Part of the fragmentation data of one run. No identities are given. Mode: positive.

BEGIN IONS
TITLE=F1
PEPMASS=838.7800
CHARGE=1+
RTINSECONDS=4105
523.5085 3
524.4994 7
525.5212 7
536.5511 3
537.5378 19
538.5303 48
539.5372 45
549.5189 4
550.5504 14
551.5322 26
552.5442 34
553.5318 32
563.5417 27
564.5469 91
565.5449 100
566.5429 6
567.5638 6
577.5739 9
578.5731 35
579.5634 41
591.5914 4
592.5743 15
593.5737 21
653.5948 8
820.8068 3
821.7996 20
END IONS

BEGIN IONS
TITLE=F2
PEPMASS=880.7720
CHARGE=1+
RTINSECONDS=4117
97.1003 5
109.1019 4
146.9817 6
184.0730 100
244.7358 5
313.2523 4
318.1378 5
370.4215 4
437.3087 5
457.8439 4
552.5017 5
579.5258 17
580.5253 18
581.5315 15
605.5397 5
607.5500 6
821.6381 5
868.7695 5
END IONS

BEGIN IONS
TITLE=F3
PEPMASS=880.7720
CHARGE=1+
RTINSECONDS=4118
240.2228 5
535.5583 3
577.6013 3
578.5746 3
579.5662 7
580.5778 9
581.5851 6
595.5272 10
599.5505 22
605.6036 2
606.5963 4
607.6711 4
623.5592 100
625.5804 10
821.7798 4
863.8096 10
END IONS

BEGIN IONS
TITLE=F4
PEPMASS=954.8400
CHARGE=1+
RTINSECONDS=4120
313.2940 3
314.2331 2
605.5998 9
606.5858 21
607.6044 18
626.5635 3
627.5640 5
632.6132 3
633.6293 3
651.6299 3
652.5740 12
653.5858 19
654.6058 13
655.6144 16
680.6348 3
681.6096 4
919.8593 4
937.0225 3
937.8661 100
END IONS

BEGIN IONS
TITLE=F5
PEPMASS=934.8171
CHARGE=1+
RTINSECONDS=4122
283.0435 10
286.9718 12
311.3156 5
587.7316 9
589.6066 61
590.4649 6
601.6469 4
603.7855 6
605.5905 4
624.5501 4
626.6526 11
629.6013 11
630.6892 4
635.6406 16
647.5774 4
648.5563 10
649.6138 18
650.6560 13
651.6097 57
652.5654 52
653.6352 8
674.5815 24
675.7046 11
676.5379 6
875.7522 7
899.8983 7
916.7523 13
917.8961 100
END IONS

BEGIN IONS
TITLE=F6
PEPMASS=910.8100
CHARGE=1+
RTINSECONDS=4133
283.0634 21
283.9826 4
287.2780 6
288.2833 5
313.3117 14
314.3427 6
369.4183 5
370.4313 4
563.6732 5
564.6906 10
565.6800 8
579.6542 13
580.6412 24
604.7247 4
605.7020 9
606.5917 12
625.5793 19
626.5711 55
627.5670 55
628.5701 54
649.7014 21
650.5696 100
651.5953 7
652.6478 3
653.6528 12
654.6860 26
892.7681 16
893.9031 21
END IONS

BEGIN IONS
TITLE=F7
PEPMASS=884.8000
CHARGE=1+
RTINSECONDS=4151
184.0417 3
283.0975 3
311.1869 4
312.2353 4
535.5640 11
537.5585 30
538.5518 76
539.5667 67
563.6277 4
579.7030 3
580.6638 2
598.4841 3
599.5613 9
600.5423 18
601.5357 25
602.5182 7
609.6082 3
610.5732 9
611.5682 13
613.6146 7
624.5867 6
625.5709 12
626.5840 20
627.5866 31
628.5501 7
629.6532 3
866.7626 4
867.8447 100
END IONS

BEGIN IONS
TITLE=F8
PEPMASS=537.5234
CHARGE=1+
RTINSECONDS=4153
99.0777 9
113.0973 8
123.1016 3
127.1059 8
137.1103 3
141.0778 12
151.1078 5
155.1616 25
169.1929 14
183.1839 8
211.2279 3
225.1913 39
239.2601 14
253.2251 8
263.2575 22
269.2863 3
281.2174 100
282.1466 8
283.1082 3
297.2389 30
309.3340 7
504.0833 16
505.1642 3
518.7745 7
519.5911 22
520.2051 66
521.1882 22
537.5261 35
END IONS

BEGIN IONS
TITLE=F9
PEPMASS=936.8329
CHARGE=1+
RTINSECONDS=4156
283.0385 7
329.3954 2
342.3195 2
589.6668 30
591.3854 11
592.1143 3
605.6755 2
628.7724 3
629.6916 3
630.6819 4
637.5592 14
651.7623 14
652.6718 9
653.7081 17
654.6652 10
655.8593 4
663.6658 6
675.6080 2
676.6193 16
677.7272 4
678.6312 2
679.7501 3
680.6760 5
878.0189 3
901.9386 3
918.8743 6
919.9581 100
936.8287 68
END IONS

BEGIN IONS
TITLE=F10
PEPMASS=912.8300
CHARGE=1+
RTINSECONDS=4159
282.9980 18
289.3310 6
290.2871 6
346.2831 6
554.7160 6
563.6526 15
564.7610 12
565.6268 7
572.7078 9
575.6443 6
585.6662 21
605.4584 7
606.6442 13
613.6651 7
627.6829 33
628.5778 100
629.8578 14
630.6509 32
631.6740 40
639.6854 6
651.6725 9
652.6129 61
656.6838 35
659.6599 10
814.9026 6
894.8945 66
895.9418 63
912.8341 50
END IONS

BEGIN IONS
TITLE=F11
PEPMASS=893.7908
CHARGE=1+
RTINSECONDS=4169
295.2181 3
313.2565 15
369.2939 4
371.3770 2
563.5968 100
577.5984 3
578.5693 3
579.5887 5
580.6960 3
592.5762 4
593.6185 8
594.5937 6
605.6133 2
611.6133 46
619.6278 3
620.6286 3
625.5912 3
637.6263 6
651.5769 23
653.6141 16
875.8399 8
876.9099 4
END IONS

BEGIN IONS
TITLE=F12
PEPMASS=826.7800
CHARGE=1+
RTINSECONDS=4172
523.5148 3
524.5117 9
525.5285 9
551.5760 27
552.5514 93
553.5126 100
554.2254 4
580.5717 7
581.5750 9
END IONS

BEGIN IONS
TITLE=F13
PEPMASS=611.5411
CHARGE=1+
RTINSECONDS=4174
141.1403 10
155.0961 14
169.1320 15
171.1530 9
173.1132 10
199.1648 8
213.1513 13
215.1839 9
225.2376 33
227.1599 9
263.2464 22
281.2208 81
295.2192 100
297.2446 8
307.3427 10
311.1691 9
313.2266 26
329.3131 11
343.3115 10
351.2122 16
355.0313 28
356.0518 40
357.0855 14
369.2815 89
371.2838 40
387.2818 8
593.5937 21
594.8824 8
END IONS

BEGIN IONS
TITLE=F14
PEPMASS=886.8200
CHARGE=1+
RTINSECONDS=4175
95.0854 3
180.1198 2
184.0730 100
265.0063 2
271.2351 3
279.2628 2
283.0184 21
289.2516 10
290.2556 4
601.5039 2
602.5247 3
686.9395 2
690.7153 2
734.5224 2
END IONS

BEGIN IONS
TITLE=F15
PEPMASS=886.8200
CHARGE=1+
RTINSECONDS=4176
282.9893 4
537.5654 11
538.5526 24
539.5538 21
565.5891 2
587.6050 3
589.5930 2
601.5986 3
602.5691 4
604.6006 3
611.5858 2
612.6046 9
613.5766 13
626.6137 5
627.6318 7
628.6382 3
629.6555 5
630.6221 3
631.5497 2
868.9056 7
869.8455 100
END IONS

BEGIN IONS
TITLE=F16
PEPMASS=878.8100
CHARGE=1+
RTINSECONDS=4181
551.5259 3
552.5497 5
553.5603 4
575.5616 5
576.5443 18
577.5511 52
578.5684 73
579.5652 100
580.5764 20
581.5579 18
591.5767 5
603.5847 10
604.5839 40
605.5926 60
606.5975 6
607.5862 9
861.8598 23
END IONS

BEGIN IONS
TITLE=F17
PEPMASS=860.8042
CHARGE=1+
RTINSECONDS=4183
184.0731 100
185.0763 17
185.9131 4
186.0776 6
195.0888 3
236.0285 7
283.0186 20
284.0215 4
337.2976 3
408.7660 3
506.5939 3
518.6908 4
537.4930 4
582.4229 3
674.1651 3
806.7168 3
END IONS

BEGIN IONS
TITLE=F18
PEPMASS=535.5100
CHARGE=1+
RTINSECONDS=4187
121.0793 12
123.0529 13
135.0669 21
137.0649 14
141.1622 8
149.0687 13
151.1696 8
155.1552 9
163.1107 10
165.1320 7
177.1209 11
179.1866 6
191.1778 10
205.1551 8
219.1879 14
225.2133 11
233.2125 6
237.1948 10
255.2514 7
269.2098 7
281.1643 28
289.2570 47
295.2876 6
307.2717 100
503.1188 15
517.4820 9
519.1353 33
526.8769 7
END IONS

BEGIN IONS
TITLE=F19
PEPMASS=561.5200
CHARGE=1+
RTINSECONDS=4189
121.0589 10
123.1059 10
125.0977 4
135.1202 15
137.0600 9
149.0901 10
151.0718 6
163.1448 9
165.1573 6
177.1967 9
179.1413 4
191.1356 12
205.2624 11
207.2478 6
209.1442 6
219.1187 7
233.2846 6
237.2255 10
263.2828 4
279.3048 11
281.2533 3
289.2480 49
293.2589 4
295.3439 7
305.3448 7
307.2917 100
543.4808 15
544.2851 5
END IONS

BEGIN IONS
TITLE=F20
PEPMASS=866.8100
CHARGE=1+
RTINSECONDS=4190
538.5704 3
539.5916 2
551.5499 8
552.5629 22
553.5405 23
563.5760 7
564.5693 24
565.5834 41
566.5837 56
567.5841 57
577.5872 15
578.5896 57
579.5847 67
580.5768 12
581.6099 14
591.5862 21
592.6104 83
593.5920 100
605.6606 2
606.6343 7
607.6274 12
621.6451 3
849.8612 24
END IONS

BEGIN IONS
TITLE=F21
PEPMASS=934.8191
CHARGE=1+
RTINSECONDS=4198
268.3293 7
601.6166 11
602.6242 17
603.6964 9
604.5999 19
605.5650 40
606.5791 46
607.5957 23
625.5646 30
628.6588 9
631.6519 5
632.5787 15
633.6210 47
634.6265 80
635.6521 45
649.5333 100
650.5350 52
651.5306 21
652.6429 10
653.5901 38
663.7590 4
674.7037 9
675.7765 5
677.5965 15
678.6472 31
899.9259 4
917.0981 7
917.8952 67
END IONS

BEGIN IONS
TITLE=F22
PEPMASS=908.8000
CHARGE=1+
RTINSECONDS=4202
313.2542 11
577.6576 36
578.5986 80
579.6277 48
580.6294 65
581.6077 21
602.6262 12
605.5866 32
606.6896 56
607.5970 78
608.6924 100
609.6236 57
612.6971 16
623.5383 59
624.5535 18
625.6696 24
626.7136 38
627.5764 29
633.7399 14
634.6857 39
635.6594 33
648.6027 26
649.6486 25
651.6567 38
652.6431 26
653.6385 13
890.6617 19
891.8489 91
END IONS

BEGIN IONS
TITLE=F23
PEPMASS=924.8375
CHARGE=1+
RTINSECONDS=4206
283.0992 3
311.3470 4
537.1845 3
553.6584 2
577.5830 37
578.7384 5
579.6146 41
591.6694 2
596.0295 6
603.7458 11
623.5704 9
624.6227 3
625.6955 18
639.7505 3
641.7975 3
642.7884 4
643.8275 3
651.6707 18
664.7933 3
665.6819 3
668.5028 5
839.8766 5
865.7600 3
889.9195 8
906.5092 14
907.7714 100
908.6184 7
909.7205 3
END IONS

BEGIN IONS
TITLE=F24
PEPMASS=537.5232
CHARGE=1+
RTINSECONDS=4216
111.1433 3
113.1345 9
123.0331 9
127.0520 11
137.1429 6
141.0535 17
151.1483 3
155.0976 20
165.1227 5
169.1229 21
183.1968 7
211.2184 3
225.1556 34
239.2325 17
253.2017 6
257.2729 4
263.2376 26
269.2354 5
281.1801 100
282.1260 17
291.3177 5
297.2576 32
299.3234 4
504.1153 25
505.1987 8
518.5778 4
520.0326 99
521.1857 17
END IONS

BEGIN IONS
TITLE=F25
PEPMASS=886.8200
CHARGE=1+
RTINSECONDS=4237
173.8944 4
184.0729 100
283.0184 47
343.1062 5
395.9829 5
502.9194 5
533.1126 5
577.9867 5
580.5321 8
606.5588 6
614.8542 4
628.3710 5
629.5332 7
END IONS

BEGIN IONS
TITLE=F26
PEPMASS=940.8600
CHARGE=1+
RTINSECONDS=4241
582.4658 3
591.6245 10
592.7776 24
593.6129 14
609.6815 3
611.6561 3
612.7518 3
613.5546 8
628.6655 4
633.7668 3
634.7161 4
639.7072 5
640.6505 3
641.6833 8
652.8010 3
653.6100 5
655.7765 11
656.7370 24
657.6125 6
658.6262 7
659.6473 21
660.6846 3
667.7332 2
680.8271 3
683.7718 3
856.6995 3
922.8686 21
923.9146 100
END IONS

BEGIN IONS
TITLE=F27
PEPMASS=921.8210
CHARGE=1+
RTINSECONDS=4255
101.0688 5
171.2132 5
179.1013 6
187.1464 7
201.0616 5
201.1621 16
215.1786 13
242.0412 5
295.2435 14
313.2520 100
337.8869 6
363.3308 5
414.7883 5
591.5713 12
639.5745 7
651.5376 8
813.0607 6
921.8178 62
END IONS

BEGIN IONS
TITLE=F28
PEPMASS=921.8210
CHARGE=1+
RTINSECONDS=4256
295.2881 3
313.2304 14
369.2669 5
371.4020 2
577.5999 2
591.6146 100
592.2375 4
593.5579 2
605.7387 2
606.6682 2
607.7106 3
611.5933 5
619.6433 2
620.7007 4
621.6774 4
622.7484 2
625.6715 2
637.5816 3
639.6367 40
651.6051 22
653.6238 15
667.7055 3
679.7049 3
903.9444 11
904.9602 4
END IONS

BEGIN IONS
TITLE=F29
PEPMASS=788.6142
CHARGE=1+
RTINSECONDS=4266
184.0183 100
185.0468 4
460.1472 2
603.5714 37
647.7138 4
729.5283 2
770.5143 5
771.5987 4
END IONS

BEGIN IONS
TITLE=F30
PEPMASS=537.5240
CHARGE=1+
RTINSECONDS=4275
113.0746 8
123.0230 7
127.0718 14
137.0435 5
141.0958 23
151.1485 7
155.1111 31
165.1784 2
169.0842 22
179.1679 2
197.2257 2
211.1579 2
221.1783 3
225.1962 43
239.2122 13
253.2650 4
257.2281 6
263.2734 31
269.2602 2
281.2368 100
282.2150 6
297.2419 42
309.3624 6
504.1311 6
518.8429 3
520.0594 30
521.1027 8
END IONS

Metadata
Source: Homo sapiens
Instrument: LTQ Orbitrap Velos
Preparation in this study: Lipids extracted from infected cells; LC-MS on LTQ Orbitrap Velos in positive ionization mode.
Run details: material: cells; treatment: icSARS-CoV infection; dose: MOI 5; strain: 2B4; time: 60 h post-infection; method: lipidomics, positive ionization, LTQ Orbitrap Velos
Title: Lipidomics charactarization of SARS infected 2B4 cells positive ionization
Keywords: proteomics
